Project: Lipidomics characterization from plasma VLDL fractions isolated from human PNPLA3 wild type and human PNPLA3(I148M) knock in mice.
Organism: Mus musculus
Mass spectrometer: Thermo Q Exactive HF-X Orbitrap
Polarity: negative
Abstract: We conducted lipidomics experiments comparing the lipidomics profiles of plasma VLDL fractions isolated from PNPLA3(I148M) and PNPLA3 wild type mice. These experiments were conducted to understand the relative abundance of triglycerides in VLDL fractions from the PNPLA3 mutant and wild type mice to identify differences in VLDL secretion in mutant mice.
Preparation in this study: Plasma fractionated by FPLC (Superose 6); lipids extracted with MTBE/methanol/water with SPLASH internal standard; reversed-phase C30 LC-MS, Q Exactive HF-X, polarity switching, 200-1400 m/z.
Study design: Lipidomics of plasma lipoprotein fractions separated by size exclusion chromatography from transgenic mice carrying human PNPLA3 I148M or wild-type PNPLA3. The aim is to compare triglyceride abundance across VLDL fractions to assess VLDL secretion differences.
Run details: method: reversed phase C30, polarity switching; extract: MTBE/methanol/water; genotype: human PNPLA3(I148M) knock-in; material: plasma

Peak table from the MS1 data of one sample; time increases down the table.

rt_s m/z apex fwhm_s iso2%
597 399.961 5.5e4 7 -
597 249.964 7.7e4 11 -
598 243.060 7.6e4 20 -
598 253.145 6.7e4 11 -
599 249.120 9.9e4 7 -
599 367.135 7.9e4 16 -
599 534.931 6.7e4 5 -
600 311.169 7.2e4 28 -
600 236.930 5.1e4 7 -
601 339.904 5.4e4 13 -
602 642.807 7.2e4 13 -
603 224.855 1.4e5 12 -
604 238.008 1.0e5 47 -
604 414.985 6.1e4 18 -
605 208.072 8.4e4 20 -
605 314.909 7.0e4 11 -
605 224.857 1.5e5 41 -
605 586.837 6.8e4 9 -
606 248.829 1.1e5 17 -
606 267.068 9.7e4 27 -
606 294.954 6.2e4 6 -
606 542.853 5.6e4 6 -
607 325.184 7.8e4 19 -
607 357.064 5.8e4 6 -
608 249.964 1.0e5 12 -
608 652.829 9.1e4 8 -
608 250.980 7.7e4 12 -
608 466.944 7.4e4 12 -
608 540.924 5.5e4 7 -
609 249.118 1.0e5 11 -
609 330.112 1.0e5 31 -
609 248.730 9.3e4 7 -
609 317.097 6.7e4 14 -
610 747.617 9.0e4 36 -
610 403.093 8.0e4 23 -
610 372.127 7.0e4 10 -
610 362.876 6.9e4 6 -
610 550.945 6.3e4 5 -
610 209.154 4.2e4 9 -
611 248.832 1.0e5 12 -
611 830.625 6.9e4 5 -
611 200.919 5.0e4 6 -
612 224.855 1.4e5 12 -
612 656.823 1.2e5 29 -
612 346.997 1.1e5 25 -
612 219.098 8.4e4 9 -
612 640.810 6.4e4 6 -
613 540.858 1.0e5 21 -
613 230.041 6.9e4 23 -
615 550.881 1.2e5 7 -
615 250.159 1.1e5 162 -
615 304.914 8.9e4 13 -
615 212.979 8.8e4 79 -
616 248.827 1.1e5 9 -
616 484.955 6.5e4 31 -
618 233.931 2.2e5 5 -
618 702.588 1.5e5 32 -
618 250.980 1.1e5 69 -
618 552.942 5.5e4 11 -
620 769.572 1.2e5 27 -
620 554.874 9.1e4 50 -
621 236.930 7.4e4 12 -
622 208.072 9.4e4 65 -
622 219.098 7.2e4 14 -
622 522.911 6.1e4 6 -
622 508.894 4.6e4 5 -
624 362.941 8.6e4 28 -
624 237.076 7.3e4 14 -
625 249.051 1.6e5 7 -
625 301.528 5.9e4 10 -
625 372.127 5.9e4 8 -
626 353.955 8.9e4 52 -
627 248.937 1.6e5 9 -
627 616.870 7.8e4 11 -
627 562.875 5.1e4 9 -
628 227.028 5.6e4 6 -
628 362.876 6.2e4 10 -
628 230.041 5.9e4 5 -
629 249.964 1.1e5 24 -
629 472.936 6.5e4 27 -
630 249.117 1.1e5 63 -
630 330.112 8.9e4 18 -
631 845.590 1.5e5 10 -
632 248.827 8.3e4 4 -
632 243.060 7.7e4 37 -
632 552.942 7.1e4 4 -
632 840.945 4.9e4 8 -
633 311.169 7.7e4 4 -
633 244.114 7.2e4 6 -
634 726.646 9.6e4 13 -
635 287.070 7.5e4 9 -
636 325.184 7.2e4 7 -
636 610.843 6.9e4 9 -
636 550.945 6.8e4 11 -
636 590.898 5.1e4 10 -
636 248.937 2.0e5 6 -
636 747.618 8.7e4 69 -
636 249.964 7.9e4 10 -
637 237.076 7.5e4 4 -
638 253.145 5.5e4 11 -
